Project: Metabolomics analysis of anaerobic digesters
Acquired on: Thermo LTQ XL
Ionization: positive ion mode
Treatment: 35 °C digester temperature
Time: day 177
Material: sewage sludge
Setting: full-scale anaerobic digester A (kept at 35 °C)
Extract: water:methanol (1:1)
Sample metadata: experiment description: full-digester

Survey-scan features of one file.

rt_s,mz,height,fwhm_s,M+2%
315,168.933,1.2e4,28,-
315,80.948,8.4e3,8,-
316,177.032,5.5e4,75,-
317,88.075,3.1e5,4,-
317,207.159,1.1e4,13,-
317,214.988,9.0e3,37,-
317,267.172,7.9e3,18,-
317,326.067,7.6e3,18,-
318,286.108,1.7e4,22,-
318,105.042,1.4e4,14,-
318,251.069,1.1e4,28,-
318,284.221,9.1e3,36,-
318,207.043,8.1e3,31,-
319,60.044,3.1e5,4,-
319,288.110,6.9e4,63,-
319,111.066,2.3e4,13,-
319,515.243,1.3e4,10,-
319,325.072,9.6e3,31,-
319,145.097,8.0e3,34,-
319,406.202,7.3e3,20,-
320,206.024,8.6e3,19,-
321,69.044,3.5e5,5,-
321,274.279,1.7e4,18,-
321,136.940,9.0e3,19,-
322,60.044,4.1e5,6,-
322,59.060,3.9e5,23,-
322,164.110,3.5e5,30,-
322,274.267,1.8e4,12,-
322,210.079,8.7e3,30,-
322,240.065,8.3e3,17,-
323,69.044,3.3e5,6,-
323,112.895,1.2e4,38,-
323,289.113,1.0e4,11,-
323,134.081,8.5e3,42,-
323,268.190,8.3e3,36,-
324,112.050,3.0e5,6,-
324,83.060,2.0e4,9,-
324,570.456,7.8e3,71,-
325,114.091,1.7e4,41,-
326,60.044,3.4e5,6,-
326,123.091,2.4e4,11,-
326,288.117,1.1e4,32,-
326,414.321,3.9e4,217,-
326,268.098,2.0e4,7,-
326,286.121,2.0e4,29,-
326,325.072,1.2e4,8,-
326,303.955,9.4e3,7,-
328,83.060,2.7e4,8,-
328,386.238,1.1e4,51,-
329,60.044,3.2e5,5,-
329,404.249,9.9e3,27,-
329,274.286,8.0e3,18,-
329,163.998,7.6e3,39,-
330,113.070,1.5e4,7,-
330,165.109,1.4e4,19,-
330,124.087,1.2e4,9,-
330,198.922,1.2e4,15,-
331,164.110,4.4e5,10,-
331,83.060,2.9e4,24,-
331,364.091,1.0e4,31,-
331,223.038,8.2e3,22,-
332,59.060,3.7e5,5,-
332,286.123,1.5e4,15,-
332,79.991,1.0e4,15,-
333,181.028,1.5e4,16,-
333,103.955,7.8e3,41,-
334,129.065,8.9e3,11,-
335,275.277,3.5e5,33,-
335,69.044,3.2e5,7,-
335,144.982,2.1e5,54,-
335,165.113,1.8e4,15,-
335,330.336,1.0e4,45,-
336,88.075,2.9e5,8,-
336,105.042,1.9e4,43,-
337,274.280,2.5e4,29,-
337,432.280,2.3e4,30,-
337,275.271,8.1e3,11,-
337,113.070,1.6e4,23,-
337,326.066,1.5e4,23,-
338,69.044,3.1e5,6,-
338,146.980,7.0e4,63,-
338,138.091,1.0e4,28,-
338,468.389,8.5e3,35,-
339,60.044,3.7e5,7,-
339,258.181,2.6e4,33,-
340,590.426,9.7e3,25,-
341,111.066,3.7e4,27,-
341,233.915,9.5e3,26,-
341,274.263,9.3e3,14,-
341,81.520,8.9e3,17,-
341,286.102,7.3e3,12,-
342,325.073,1.4e4,39,-
342,286.128,8.6e3,5,-
342,370.331,8.6e3,18,-
342,274.288,8.2e3,16,-
343,152.056,3.0e5,6,-
344,288.117,1.1e4,22,-
346,69.044,3.3e5,10,-
347,513.203,3.0e4,28,-
347,152.056,4.4e5,5,-
